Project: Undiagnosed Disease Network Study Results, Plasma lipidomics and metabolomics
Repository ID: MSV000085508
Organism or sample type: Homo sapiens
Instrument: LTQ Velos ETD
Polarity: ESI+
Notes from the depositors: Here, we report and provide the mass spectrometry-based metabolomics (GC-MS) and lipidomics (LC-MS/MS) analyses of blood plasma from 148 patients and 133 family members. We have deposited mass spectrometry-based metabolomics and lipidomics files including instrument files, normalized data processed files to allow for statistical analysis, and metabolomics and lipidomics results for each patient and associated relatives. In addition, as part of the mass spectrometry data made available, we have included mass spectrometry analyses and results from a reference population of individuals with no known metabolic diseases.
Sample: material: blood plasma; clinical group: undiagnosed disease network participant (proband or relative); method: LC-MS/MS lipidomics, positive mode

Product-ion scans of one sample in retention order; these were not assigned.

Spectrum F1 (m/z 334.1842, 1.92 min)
97.014	54
101.016	50
109.049	32
113.012	45
115.022	39
149.070	47
169.064	38
171.009	67
299.260	32
317.261	100

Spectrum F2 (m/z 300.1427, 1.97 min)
211.251	5
237.157	8
240.174	6
242.081	5
254.196	12
255.197	9
264.181	15
265.240	7
282.046	41
283.120	100

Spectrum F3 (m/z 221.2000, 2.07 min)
123.119	15
146.947	13
159.189	11
161.027	17
163.128	17
175.059	24
179.196	36
189.147	7
193.166	9
203.163	100

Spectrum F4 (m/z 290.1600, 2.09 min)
169.022	10
185.162	4
227.026	22
244.909	3
255.177	4
272.258	10
273.120	100

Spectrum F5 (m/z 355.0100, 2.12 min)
247.162	13
265.082	6
267.198	5
293.076	25
295.056	48
309.020	100
310.284	6
311.185	12
336.203	6
337.071	79

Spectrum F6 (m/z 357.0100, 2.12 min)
143.081	2
247.092	12
252.997	2
267.012	3
295.009	1
295.993	2
296.986	17
310.008	2
311.002	15
357.007	100

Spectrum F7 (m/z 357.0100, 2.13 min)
247.188	10
295.090	41
296.217	18
297.190	45
310.296	17
311.123	100
313.211	13
338.402	19
339.134	78
347.952	19

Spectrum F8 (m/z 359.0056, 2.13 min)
297.063	28
298.121	14
299.107	31
312.183	25
313.115	71
314.157	10
315.036	7
339.891	18
341.083	100
342.249	17

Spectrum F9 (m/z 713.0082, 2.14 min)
247.092	4
294.989	3
298.985	3
309.005	3
355.011	100
356.014	12
357.007	76
358.009	21
359.006	82
713.008	20

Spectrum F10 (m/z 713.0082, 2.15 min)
355.010	100
356.048	15
356.985	80
357.980	21
359.072	84
666.160	12
666.995	47
694.169	9
695.219	54
696.298	11

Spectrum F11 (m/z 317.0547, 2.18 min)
188.153	7
257.201	8
270.994	100
273.024	7
281.119	12
282.175	5
288.975	46
298.308	5
299.086	86
300.136	15

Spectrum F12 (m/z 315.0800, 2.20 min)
187.105	58
255.141	17
257.103	12
269.158	35
279.142	13
283.023	63
287.157	32
296.070	25
297.122	100
298.078	34
